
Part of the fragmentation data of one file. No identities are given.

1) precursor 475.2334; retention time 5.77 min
444.4225 ... 236
402.6616 ... 203
387.0229 ... 214
343.0328 ... 302
251.2276 ... 191
220.8283 ... 222
220.8062 ... 343
117.0176 ... 922
99.0073 ... 9999
73.0280 ... 333
55.0174 ... 209

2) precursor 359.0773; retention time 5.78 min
344.0540 ... 574
329.0301 ... 8671
314.0065 ... 1614
301.0352 ... 9999
286.0114 ... 6220
258.0165 ... 1733
256.0640 ... 1656
254.0586 ... 635
230.0468 ... 4711
230.0217 ... 561
229.0452 ... 1859
228.0661 ... 693
228.0440 ... 2364
227.0637 ... 476
134.9626 ... 311
96.0447 ... 369
92.0624 ... 338
71.0014 ... 361
70.0003 ... 531
69.0465 ... 324
68.9968 ... 4846
68.0128 ... 334
64.0841 ... 356
55.9531 ... 356

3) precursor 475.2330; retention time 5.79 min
377.2643 ... 476
236.0828 ... 389
117.0179 ... 693
99.0073 ... 9999
68.0494 ... 396
58.9302 ... 344

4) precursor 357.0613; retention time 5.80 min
346.7481 ... 721
344.0541 ... 975
329.0300 ... 9999
314.0070 ... 1117
304.2788 ... 816
301.0350 ... 9955
286.0116 ... 7655
258.0180 ... 1380
256.0637 ... 968
230.0485 ... 3608
229.0470 ... 776
226.0624 ... 1094
76.0517 ... 640
68.9969 ... 4211
65.9476 ... 770

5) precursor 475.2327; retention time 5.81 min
425.0615 ... 2273
390.8207 ... 2267
99.0072 ... 9999

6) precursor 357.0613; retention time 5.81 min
344.0538 ... 8959
329.0291 ... 9999
315.1782 ... 1070
301.0354 ... 3332
272.0607 ... 531
256.0634 ... 1097
230.0487 ... 1009
228.0420 ... 1039
73.9749 ... 490
68.9968 ... 4243

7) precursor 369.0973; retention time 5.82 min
298.0841 ... 372
281.1178 ... 4719
279.1021 ... 9999
269.0815 ... 2113
266.0945 ... 2469
265.0867 ... 4943
253.1223 ... 988
251.0709 ... 2253
241.0860 ... 390
238.0997 ... 360
237.1271 ... 429
237.0914 ... 337
235.1121 ... 446
228.0784 ... 1031
227.0708 ... 452
223.0756 ... 337
221.0964 ... 571
213.0548 ... 600
207.0806 ... 522
149.0230 ... 2175
145.0646 ... 2683
135.0437 ... 1250
131.0853 ... 2301
123.0438 ... 4223
122.0360 ... 597
117.0695 ... 477
105.0332 ... 1139
79.0538 ... 443

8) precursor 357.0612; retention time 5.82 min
344.0535 ... 1554
329.7066 ... 875
329.0296 ... 9906
314.0046 ... 1220
301.0349 ... 9999
286.0118 ... 6235
230.0479 ... 1374
178.8910 ... 695
103.0601 ... 663
68.9970 ... 1551

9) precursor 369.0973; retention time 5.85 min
279.1021 ... 7748
277.0877 ... 1359
265.0866 ... 9999
263.0713 ... 2225
251.0708 ... 5776
250.0634 ... 1100
249.0556 ... 939
237.0916 ... 2159
227.0707 ... 1243
225.0547 ... 1221
223.0758 ... 2768
221.0962 ... 1709
219.0816 ... 1296
213.0548 ... 4004
209.0588 ... 892
207.0812 ... 1272
183.0809 ... 1020
149.0235 ... 1102
145.0647 ... 2717
135.0440 ... 1573
131.0853 ... 3078
130.0408 ... 1329
123.0437 ... 3938
122.0360 ... 1276
117.0694 ... 1183
105.0332 ... 3828
81.0331 ... 1804
79.0540 ... 1581

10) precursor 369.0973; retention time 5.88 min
298.0845 ... 465
281.1178 ... 4655
279.1022 ... 9999
269.0817 ... 2001
266.0946 ... 2383
265.0866 ... 4938
263.1075 ... 352
253.1225 ... 718
251.0713 ... 2605
241.0867 ... 339
238.0996 ... 377
237.1277 ... 514
237.0912 ... 362
235.1132 ... 413
228.0785 ... 1114
227.0702 ... 458
223.0757 ... 415
221.0964 ... 626
213.0553 ... 520
207.0809 ... 512
157.0650 ... 325
149.0230 ... 2084
145.0646 ... 2756
135.0439 ... 1132
131.0853 ... 2634
123.0438 ... 4133
122.0359 ... 511
105.0333 ... 1151

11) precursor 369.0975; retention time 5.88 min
279.1021 ... 8261
277.0867 ... 1196
265.0867 ... 9999
263.0714 ... 2802
251.0708 ... 6620
250.0633 ... 1207
249.0542 ... 1102
237.0915 ... 1877
235.0758 ... 987
227.0710 ... 1599
225.0562 ... 1284
223.0756 ... 2656
221.0964 ... 1963
219.0804 ... 1465
213.0551 ... 4709
207.0810 ... 1787
183.0806 ... 983
149.0235 ... 1120
145.0645 ... 2949
135.0440 ... 1659
131.0853 ... 3906
130.0410 ... 1445
123.0438 ... 4768
122.0358 ... 1359
117.0694 ... 1013
105.0332 ... 4257
81.0332 ... 1748
79.0539 ... 1792

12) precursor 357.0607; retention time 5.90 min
344.0519 ... 933
329.0300 ... 8817
314.0046 ... 1239
301.0352 ... 9999
294.9568 ... 1357
286.0117 ... 5908
278.1805 ... 747
266.9619 ... 831
258.0175 ... 1565
198.8224 ... 732
137.0229 ... 905
109.0286 ... 688
68.9968 ... 1100
62.8852 ... 687

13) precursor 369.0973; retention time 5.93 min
369.0972 ... 171
325.1079 ... 598
298.0842 ... 337
281.1179 ... 9999
280.1101 ... 279
279.1023 ... 4177
269.0817 ... 1828
266.0948 ... 1340
265.0871 ... 884
263.1066 ... 249
253.1226 ... 570
251.0711 ... 619
238.0999 ... 127
237.1277 ... 475
235.1121 ... 164
228.0784 ... 507
226.0634 ... 173
222.1041 ... 172
221.0958 ... 230
175.0753 ... 133
163.0393 ... 131
149.0232 ... 1359
145.0646 ... 1223
135.0439 ... 548
131.0853 ... 906
123.0437 ... 2167
122.0361 ... 243
105.0333 ... 214

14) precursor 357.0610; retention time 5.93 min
344.0533 ... 7612
329.0295 ... 9999
301.0349 ... 3308
220.8019 ... 659

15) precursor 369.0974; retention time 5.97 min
279.1022 ... 8163
277.0861 ... 1255
265.0866 ... 9999
263.0707 ... 2387
251.0710 ... 5615
250.0634 ... 1050
249.0549 ... 787
237.0914 ... 2080
235.0757 ... 1164
227.0705 ... 1460
225.0552 ... 1271
223.0757 ... 2607
221.0964 ... 1915
219.0808 ... 1382
213.0551 ... 4497
207.0807 ... 1463
183.0808 ... 1064
149.0232 ... 943
145.0648 ... 3066
135.0437 ... 1589
131.0854 ... 3596
130.0409 ... 1184
123.0438 ... 4233
122.0359 ... 902
117.0692 ... 1053
105.0332 ... 3259
81.0332 ... 1678
79.0540 ... 1432

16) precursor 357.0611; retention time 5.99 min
344.0545 ... 763
329.0297 ... 9550
314.0086 ... 2344
310.2514 ... 679
301.0356 ... 9999
294.9552 ... 993
286.0414 ... 648
286.0111 ... 7367
266.9638 ... 700
258.0151 ... 840
220.8018 ... 1044
141.1280 ... 1004
139.1114 ... 676
134.0360 ... 773
121.0286 ... 734

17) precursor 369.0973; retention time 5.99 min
369.0970 ... 193
325.1078 ... 551
312.0995 ... 147
298.0844 ... 315
281.1178 ... 9999
280.1100 ... 228
279.1021 ... 4184
269.0815 ... 1611
266.0944 ... 1229
265.0869 ... 931
263.1071 ... 260
253.1228 ... 503
251.0708 ... 548
237.1280 ... 509
235.1118 ... 194
228.0785 ... 482
221.0961 ... 150
207.0814 ... 159
175.0755 ... 133
163.0386 ... 154
157.0644 ... 138
149.0231 ... 1277
145.0646 ... 1173
135.0438 ... 453
131.0852 ... 834
123.0437 ... 1907
122.0360 ... 184
105.0331 ... 223

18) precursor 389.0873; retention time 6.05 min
374.0649 ... 168
329.0661 ... 261
313.0707 ... 152
298.0481 ... 104
285.0764 ... 568
270.0532 ... 499
269.0811 ... 163
254.0580 ... 275
243.0659 ... 154
241.0865 ... 507
228.0420 ... 380
226.0627 ... 1203
209.0918 ... 110
209.0445 ... 9999
207.0291 ... 182
181.0495 ... 982
177.0179 ... 182
149.0231 ... 514
68.9968 ... 300

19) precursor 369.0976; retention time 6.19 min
279.1024 ... 7768
277.0869 ... 1435
265.0869 ... 9999
263.0714 ... 2636
251.0711 ... 5883
250.0632 ... 1219
249.0545 ... 1161
237.0916 ... 2142
235.0756 ... 989
227.0706 ... 1600
225.0555 ... 1510
223.0760 ... 2580
221.0963 ... 2073
219.0810 ... 1539
213.0551 ... 4321
207.0810 ... 1498
183.0803 ... 1185
183.0110 ... 2837
149.0233 ... 1093
145.0644 ... 2834
135.0439 ... 1708
131.0854 ... 3174
130.0410 ... 1144
123.0437 ... 4563
117.0693 ... 998
105.0331 ... 3547
81.0333 ... 1805
79.0539 ... 1916

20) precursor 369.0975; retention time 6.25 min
369.0976 ... 184
325.1077 ... 474
311.1683 ... 420
298.0851 ... 416
281.1180 ... 9999
280.1096 ... 206
279.1024 ... 4018
269.0818 ... 1559
266.0944 ... 964
265.0873 ... 748
263.1070 ... 211
253.1230 ... 563
251.0713 ... 538
237.1278 ... 460
235.1123 ... 165
228.0788 ... 406
221.0960 ... 179
164.9265 ... 175
163.0392 ... 179
149.0232 ... 1182
145.0647 ... 1236
135.0440 ... 454
131.0854 ... 796
123.0438 ... 1953
122.0351 ... 133
105.0329 ... 185

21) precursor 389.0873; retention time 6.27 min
270.0522 ... 544
241.0494 ... 622
228.0422 ... 2018
226.0629 ... 3945
225.0553 ... 2212
213.0550 ... 1146
211.0396 ... 761
209.0444 ... 2780
207.0290 ... 2458
197.0598 ... 1627
187.0394 ... 743
183.0442 ... 1285
181.0495 ... 3598
177.0183 ... 2597
175.0027 ... 1153
167.0340 ... 565
163.0389 ... 555
149.0231 ... 9999
137.0594 ... 1346
137.0230 ... 761
135.0439 ... 834
122.0361 ... 749
109.0279 ... 799
107.0124 ... 1537
105.0332 ... 7489
81.0331 ... 1362
68.9968 ... 2571
65.0019 ... 631

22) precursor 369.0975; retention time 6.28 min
311.1687 ... 823
298.0854 ... 731
281.1178 ... 4697
279.1022 ... 9999
269.0817 ... 2175
266.0947 ... 2169
265.0869 ... 4689
253.1232 ... 744
251.1038 ... 304
251.0710 ... 2308
237.1281 ... 363
237.0911 ... 330
235.1121 ... 316
228.0790 ... 983
227.0708 ... 468
221.0963 ... 508
213.0549 ... 726
207.0802 ... 442
149.0232 ... 2170
145.0646 ... 2776
135.0439 ... 1084
131.0853 ... 2297
123.0438 ... 3982
122.0358 ... 588
117.0694 ... 416
105.0333 ... 972
81.0331 ... 337
79.0537 ... 370

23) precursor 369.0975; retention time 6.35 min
279.1023 ... 6728
277.0867 ... 1111
265.0867 ... 9999
264.0790 ... 534
263.0723 ... 1647
251.0709 ... 5937
250.0625 ... 1004
249.0535 ... 993
237.0917 ... 2098
235.0751 ... 939
227.0708 ... 1490
225.0549 ... 1197
223.0762 ... 2649
221.0960 ... 1443
219.0808 ... 1577
213.0549 ... 4023
207.0806 ... 1572
149.0239 ... 805
145.0647 ... 2678
135.0435 ... 1539
131.0856 ... 2849
130.0408 ... 1500
123.0438 ... 4182
122.0361 ... 549
117.0695 ... 1402
105.0333 ... 3818
81.0333 ... 1734
79.0537 ... 1400

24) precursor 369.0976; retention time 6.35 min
325.1074 ... 388
311.1689 ... 134
298.0840 ... 382
281.1178 ... 9999
279.1371 ... 130
279.1021 ... 4416
269.0815 ... 1775
266.0944 ... 1004
265.0869 ... 857
263.1073 ... 314
253.1231 ... 614
251.0713 ... 542
237.1283 ... 415
235.1116 ... 198
228.0787 ... 441
227.0705 ... 109
226.0627 ... 124
225.0909 ... 108
222.1039 ... 128
221.0965 ... 292
163.0386 ... 120
149.0231 ... 1265
145.0646 ... 1106
135.0440 ... 521
131.0853 ... 842
123.0438 ... 2184
122.0360 ... 230
105.0330 ... 244

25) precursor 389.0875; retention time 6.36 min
298.0469 ... 134
285.0766 ... 217
270.0532 ... 1199
254.0578 ... 612
242.0579 ... 139
241.0860 ... 510
228.0420 ... 1157
226.0629 ... 3637
225.0551 ... 188
214.0629 ... 145
209.0448 ... 9999
207.0291 ... 947
181.0496 ... 2802
181.0125 ... 161
177.0183 ... 980
167.0339 ... 215
151.0390 ... 127
149.0232 ... 2961
137.0595 ... 344
137.0232 ... 202
135.0436 ... 356
120.0202 ... 151
105.0331 ... 443
68.9968 ... 968

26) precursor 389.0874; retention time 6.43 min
374.0647 ... 145
329.0657 ... 266
313.0710 ... 138
285.0765 ... 547
270.0533 ... 527
269.0813 ... 176
254.0580 ... 340
243.0657 ... 179
241.0866 ... 570
228.0419 ... 350
226.0628 ... 1233
209.0925 ... 132
209.0447 ... 9999
207.0291 ... 209
181.0496 ... 936
177.0181 ... 169
149.0232 ... 527
135.0439 ... 122
68.9968 ... 293

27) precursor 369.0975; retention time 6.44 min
279.1021 ... 8725
277.0862 ... 825
265.0866 ... 9999
263.0725 ... 2878
251.0711 ... 7167
237.0915 ... 2263
235.0755 ... 867
227.0701 ... 1611
225.0551 ... 1640
223.0760 ... 3474
222.0685 ... 669
221.0967 ... 2096
220.8159 ... 671
219.0811 ... 1543
213.0543 ... 5248
209.0604 ... 818
207.0809 ... 828
183.0798 ... 795
183.0118 ... 709
149.0235 ... 778
145.0647 ... 3786
135.0441 ... 1903
131.0850 ... 3903
123.0438 ... 5302
117.0692 ... 671
105.0335 ... 3928
81.0331 ... 1689
79.0539 ... 2042

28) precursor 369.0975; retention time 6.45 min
298.0849 ... 557
281.1180 ... 5219
279.1371 ... 278
279.1021 ... 9999
269.0815 ... 2236
266.0948 ... 2270
265.0863 ... 4504
253.1226 ... 660
251.0709 ... 2507
241.0874 ... 242
238.1003 ... 312
237.1287 ... 580
235.1110 ... 279
228.0791 ... 1071
227.0708 ... 282
221.0967 ... 666
213.0547 ... 591
207.0807 ... 299
184.0880 ... 267
149.0233 ... 2292
145.0648 ... 3010
135.0437 ... 1454
131.0854 ... 2407
123.0438 ... 4665
122.0359 ... 687
117.0693 ... 481
105.0329 ... 1100
79.0539 ... 327

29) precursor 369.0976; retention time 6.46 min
279.1025 ... 8471
277.0862 ... 1708
265.0868 ... 9999
264.0787 ... 642
263.0724 ... 2317
251.0712 ... 6757
249.0556 ... 638
237.0907 ... 2135
227.0701 ... 1583
225.0555 ... 1170
223.0748 ... 2795
221.0964 ... 1516
219.0812 ... 1319
213.0549 ... 4758
207.0806 ... 1788
183.0809 ... 1208
157.0644 ... 551
145.0644 ... 3215
135.0438 ... 1466
131.0855 ... 2558
130.0408 ... 1496
123.0439 ... 4499
122.0358 ... 1239
117.0697 ... 777
107.0489 ... 625
105.0332 ... 4245
81.0330 ... 1588
79.0538 ... 1234

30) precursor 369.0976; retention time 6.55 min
298.0838 ... 587
281.1179 ... 4873
279.1021 ... 9999
269.0815 ... 2124
266.0952 ... 2419
265.0868 ... 4836
263.1072 ... 199
254.0573 ... 261
253.1235 ... 868
251.0713 ... 2580
241.0879 ... 239
237.1277 ... 246
237.0918 ... 200
228.0788 ... 886
227.0704 ... 224
223.0739 ... 429
221.0967 ... 701
213.0553 ... 605
209.1327 ... 260
207.0819 ... 290
149.0231 ... 1975
145.0646 ... 2658
135.0441 ... 934
131.0855 ... 2102
123.0437 ... 4228
122.0362 ... 659
117.0694 ... 336
105.0334 ... 881

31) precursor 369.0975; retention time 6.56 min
279.1025 ... 8246
277.0838 ... 598
266.0943 ... 705
265.0867 ... 9999
263.0717 ... 2705
251.0708 ... 7045
250.0623 ... 974
249.0573 ... 817
237.0916 ... 2090
235.0759 ... 1531
227.0712 ... 814
225.0566 ... 890
223.0764 ... 2822
221.0961 ... 2235
219.0806 ... 1697
213.0555 ... 4658
209.0603 ... 738
207.0809 ... 2226
149.0230 ... 611
145.0649 ... 2483
135.0439 ... 1891
131.0852 ... 2230
130.0410 ... 645
123.0437 ... 4736
117.0697 ... 643
105.0332 ... 3596
81.0332 ... 1471
79.0537 ... 923

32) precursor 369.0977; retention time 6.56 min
369.0982 ... 119
325.1072 ... 680
312.1011 ... 120
298.0846 ... 427
281.1178 ... 9999
280.1096 ... 169
279.1021 ... 4130
269.0816 ... 1850
266.0942 ... 1296
265.0876 ... 851
263.1064 ... 201
253.1233 ... 467
251.0713 ... 810
238.0974 ... 120
237.1279 ... 379
235.1113 ... 128
228.0784 ... 555
227.0706 ... 152
222.1030 ... 108
221.0986 ... 114
175.0743 ... 106
157.0637 ... 115
149.0234 ... 1387
145.0648 ... 1393
135.0438 ... 461
131.0849 ... 762
123.0439 ... 2190
122.0363 ... 138

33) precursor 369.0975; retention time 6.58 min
369.0973 ... 177
325.1082 ... 597
304.2922 ... 111
298.0837 ... 398
281.1455 ... 206
281.1179 ... 9999
280.1080 ... 154
279.1023 ... 4140
269.1118 ... 139
269.0814 ... 1632
266.0944 ... 1210
265.0865 ... 897
263.1078 ... 193
253.1222 ... 542
251.0706 ... 401
237.1276 ... 381
228.0781 ... 528
221.0963 ... 126
175.0761 ... 102
149.0234 ... 1243
145.0646 ... 1053
135.0437 ... 445
131.0855 ... 795
123.0439 ... 2159
122.0352 ... 103
105.0331 ... 165

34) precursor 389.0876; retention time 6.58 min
285.0764 ... 223
270.0531 ... 1166
254.0581 ... 571
242.0558 ... 140
241.0864 ... 381
228.0425 ... 994
226.0629 ... 3547
225.0557 ... 165
214.0628 ... 175
209.0447 ... 9999
207.0293 ... 1066
181.0496 ... 2961
177.0182 ... 884
167.0340 ... 232
151.0385 ... 157
149.0232 ... 2727
137.0595 ... 314
137.0232 ... 177
135.0442 ... 351
105.0331 ... 435
68.9968 ... 894

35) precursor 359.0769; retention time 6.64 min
286.0129 ... 7831
258.0163 ... 9999
230.0219 ... 5673
220.8271 ... 1660
202.0272 ... 5268
132.0835 ... 1157
116.9265 ... 1299
99.9251 ... 1454
79.9558 ... 7426
61.9873 ... 1120

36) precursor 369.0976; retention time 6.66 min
298.0848 ... 749
281.1177 ... 4196
280.1090 ... 250
279.1022 ... 9999
279.0739 ... 248
269.0811 ... 1959
266.0944 ... 2009
265.0869 ... 5073
253.1230 ... 867
251.0972 ... 239
251.0703 ... 2267
238.0994 ... 264
228.0787 ... 906
226.0634 ... 241
223.0767 ... 214
221.0965 ... 427
213.0555 ... 286
209.1320 ... 264
207.0807 ... 286
149.0232 ... 1922
145.0645 ... 2817
135.0434 ... 923
131.0853 ... 2180
123.0437 ... 4008
122.0362 ... 375
117.0695 ... 291
105.0330 ... 1156
79.0537 ... 239

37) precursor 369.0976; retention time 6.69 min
325.1090 ... 568
304.2872 ... 107
300.2394 ... 105
298.0845 ... 361
281.1179 ... 9999
280.1097 ... 115
279.1021 ... 4382
269.0815 ... 1726
266.0947 ... 1066
265.0862 ... 939
263.1079 ... 129
253.1237 ... 636
251.0714 ... 542
237.1275 ... 407
235.1118 ... 107
228.0790 ... 510
221.0960 ... 116
167.0341 ... 126
163.0388 ... 132
149.0231 ... 1229
145.0646 ... 1133
135.0439 ... 428
131.0849 ... 647
123.0438 ... 2093
122.0356 ... 112
116.9276 ... 130
105.0332 ... 117

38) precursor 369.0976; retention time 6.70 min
279.1022 ... 8036
277.0847 ... 721
265.0865 ... 9999
263.0704 ... 2783
251.0710 ... 6054
249.0551 ... 602
237.0905 ... 1893
235.0747 ... 648
227.0701 ... 792
225.0551 ... 573
223.0753 ... 3066
221.0968 ... 1571
219.0787 ... 775
213.0548 ... 4101
207.0807 ... 1909
183.0805 ... 693
149.0231 ... 754
145.0645 ... 3232
135.0442 ... 2041
131.0854 ... 3515
130.0407 ... 566
123.0434 ... 3938
122.0359 ... 673
117.0700 ... 799
116.9277 ... 662
105.0333 ... 4238
81.0333 ... 539
79.0538 ... 1831

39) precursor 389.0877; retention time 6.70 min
374.0650 ... 148
329.0681 ... 270
313.0707 ... 106
298.0490 ... 110
285.0768 ... 482
270.0529 ... 500
269.0821 ... 207
254.0581 ... 296
243.0656 ... 138
241.0864 ... 565
228.0421 ... 363
226.0630 ... 1304
209.0448 ... 9999
207.0292 ... 171
181.0496 ... 989
177.0180 ... 147
149.0232 ... 442
68.9969 ... 280

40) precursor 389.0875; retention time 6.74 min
269.0449 ... 606
254.0576 ... 612
241.0493 ... 689
228.0425 ... 1866
226.0625 ... 4311
225.0553 ... 2160
213.0548 ... 1056
211.0393 ... 627
209.0441 ... 3305
207.0289 ... 2851
197.0601 ... 1573
187.0384 ... 609
183.0441 ... 1191
181.0498 ... 3523
177.0182 ... 2915
175.0022 ... 1304
163.0391 ... 695
149.0232 ... 9999
137.0593 ... 1817
137.0227 ... 940
135.0438 ... 1012
122.0358 ... 768
121.0277 ... 624
109.0278 ... 738
107.0124 ... 1368
105.0332 ... 7914
81.0331 ... 1254
68.9968 ... 2605

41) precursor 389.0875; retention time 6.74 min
374.0640 ... 168
329.0648 ... 267
313.0706 ... 131
285.0761 ... 440
270.0533 ... 460
269.0807 ... 200
254.0580 ... 285
243.0658 ... 169
241.0859 ... 497
228.0425 ... 337
226.0627 ... 1161
209.0447 ... 9999
207.0286 ... 162
181.0496 ... 939
177.0180 ... 212
149.0232 ... 478
68.9969 ... 250

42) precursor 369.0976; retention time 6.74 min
298.0850 ... 253
283.0958 ... 227
281.1178 ... 4909
279.1022 ... 9999
269.0809 ... 2106
266.0943 ... 1843
265.0865 ... 5009
253.1230 ... 434
251.0974 ... 221
251.0710 ... 2309
238.0998 ... 212
237.1301 ... 338
237.0910 ... 257
228.0789 ... 1128
226.0623 ... 410
223.0743 ... 238
221.0963 ... 392
213.0547 ... 357
184.0901 ... 229
149.0231 ... 2231
145.0645 ... 2719
135.0438 ... 1064
131.0849 ... 2306
123.0437 ... 4394
122.0364 ... 373
117.0700 ... 242
116.9269 ... 317
105.0331 ... 820

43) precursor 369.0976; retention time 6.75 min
279.1025 ... 8232
265.0864 ... 9999
263.0714 ... 2047
254.0575 ... 687
251.0715 ... 4336
241.0880 ... 641
237.0908 ... 1675
235.0762 ... 687
227.0714 ... 882
225.0553 ... 922
223.0753 ... 2352
221.0966 ... 2026
219.0814 ... 1820
213.0552 ... 4436
207.0804 ... 1852
195.0788 ... 582
183.0801 ... 965
145.0648 ... 2824
135.0438 ... 1798
131.0852 ... 2771
130.0415 ... 775
129.0703 ... 600
123.0438 ... 3296
122.0355 ... 828
117.0696 ... 978
105.0331 ... 3791
81.0333 ... 791
79.0540 ... 1120

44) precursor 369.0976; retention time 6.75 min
369.0974 ... 126
325.1085 ... 401
298.0840 ... 472
281.1546 ... 130
281.1180 ... 9999
279.1019 ... 3645
269.0811 ... 1599
266.0951 ... 1153
265.0865 ... 814
263.1075 ... 167
253.1234 ... 539
251.0703 ... 429
237.1280 ... 482
228.0796 ... 373
207.0826 ... 112
180.2132 ... 110
167.0343 ... 162
149.0229 ... 1229
145.0646 ... 1244
135.0439 ... 456
131.0855 ... 702
123.0439 ... 2162
122.0359 ... 111
105.0334 ... 117

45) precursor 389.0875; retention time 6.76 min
285.0770 ... 233
270.0529 ... 1139
254.0587 ... 558
241.0864 ... 521
228.0418 ... 1036
226.0629 ... 3401
225.0550 ... 243
214.0625 ... 101
209.0447 ... 9999
207.0290 ... 1053
181.0495 ... 3183
181.0133 ... 104
177.0181 ... 808
167.0340 ... 229
149.0232 ... 2629
137.0595 ... 392
137.0229 ... 185
135.0437 ... 377
105.0332 ... 380
68.9969 ... 840

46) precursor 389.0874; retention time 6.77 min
241.0513 ... 527
228.0418 ... 1819
226.0631 ... 4411
225.0550 ... 1892
214.0629 ... 485
213.0546 ... 965
211.0390 ... 695
209.0446 ... 2610
207.0293 ... 1936
197.0600 ... 1411
187.0397 ... 607
183.0447 ... 1221
181.0496 ... 2820
177.0181 ... 2502
175.0023 ... 1000
167.0336 ... 545
151.0387 ... 536
149.0232 ... 9999
137.0596 ... 1196
137.0231 ... 680
135.0438 ... 917
122.0360 ... 732
109.0279 ... 784
107.0123 ... 1460
105.0332 ... 7455
81.0332 ... 1312
68.9969 ... 1954
65.0020 ... 649

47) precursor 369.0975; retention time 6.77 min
279.1024 ... 7890
277.0858 ... 1025
265.0868 ... 9999
263.0711 ... 2485
251.0708 ... 6132
250.0631 ... 686
249.0542 ... 700
237.0905 ... 1808
225.0543 ... 911
223.0751 ... 1130
221.0954 ... 727
220.8114 ... 607
219.0812 ... 943
213.0558 ... 4235
207.0807 ... 795
183.0815 ... 1064
150.9129 ... 561
149.0228 ... 746
145.0647 ... 2922
135.0438 ... 831
131.0850 ... 3213
130.0413 ... 573
123.0440 ... 4111
122.0360 ... 976
116.9271 ... 1086
105.0333 ... 3584
81.0333 ... 1940
79.0538 ... 806

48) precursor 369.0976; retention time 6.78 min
325.1079 ... 582
298.0845 ... 476
281.1966 ... 109
281.1179 ... 9999
280.1104 ... 145
280.0759 ... 103
279.1021 ... 3757
269.0819 ... 1810
266.0947 ... 1130
265.0873 ... 804
253.1231 ... 587
251.0706 ... 480
237.1272 ... 441
228.0790 ... 392
226.0629 ... 118
207.0802 ... 129
196.8689 ... 116
149.0231 ... 1246
145.0647 ... 1131
135.0437 ... 429
131.0857 ... 690
123.0438 ... 1929
122.0360 ... 197
105.0330 ... 142
79.0538 ... 129

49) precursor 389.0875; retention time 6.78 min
285.0762 ... 328
270.0532 ... 1092
254.0578 ... 629
242.0563 ... 102
241.0860 ... 391
228.0421 ... 929
226.0630 ... 3274
225.0550 ... 236
209.0448 ... 9999
207.0288 ... 1075
181.0496 ... 2937
177.0182 ... 918
167.0336 ... 241
149.0232 ... 2878
137.0595 ... 374
137.0225 ... 106
135.0439 ... 329
120.0204 ... 119
105.0331 ... 366
68.9969 ... 779

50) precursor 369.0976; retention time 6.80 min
286.1202 ... 709
279.1022 ... 7924
277.0860 ... 851
265.0868 ... 9999
263.0723 ... 1215
251.0709 ... 7040
250.0640 ... 641
247.0760 ... 674
237.0910 ... 1938
227.0699 ... 1023
225.0554 ... 1240
223.0768 ... 2436
221.0977 ... 1380
219.0805 ... 725
213.0547 ... 3999
209.0598 ... 768
207.0800 ... 1311
167.9362 ... 629
149.0231 ... 684
145.0647 ... 2209
131.0855 ... 3574
123.0437 ... 4082
118.9651 ... 668
117.0698 ... 666
116.9270 ... 1078
105.0332 ... 3474
81.0332 ... 1105
79.0537 ... 654

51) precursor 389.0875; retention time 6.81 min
285.0750 ... 231
270.0531 ... 1163
254.0580 ... 503
241.0860 ... 476
228.0420 ... 953
226.0628 ... 3361
225.0549 ... 131
209.0447 ... 9999
207.0287 ... 997
181.0495 ... 2780
181.0131 ... 115
177.0184 ... 871
167.0343 ... 201
151.0385 ... 112
149.0232 ... 2856
137.0592 ... 347
137.0230 ... 134
135.0436 ... 345
122.0360 ... 104
105.0336 ... 513
68.9969 ... 1050
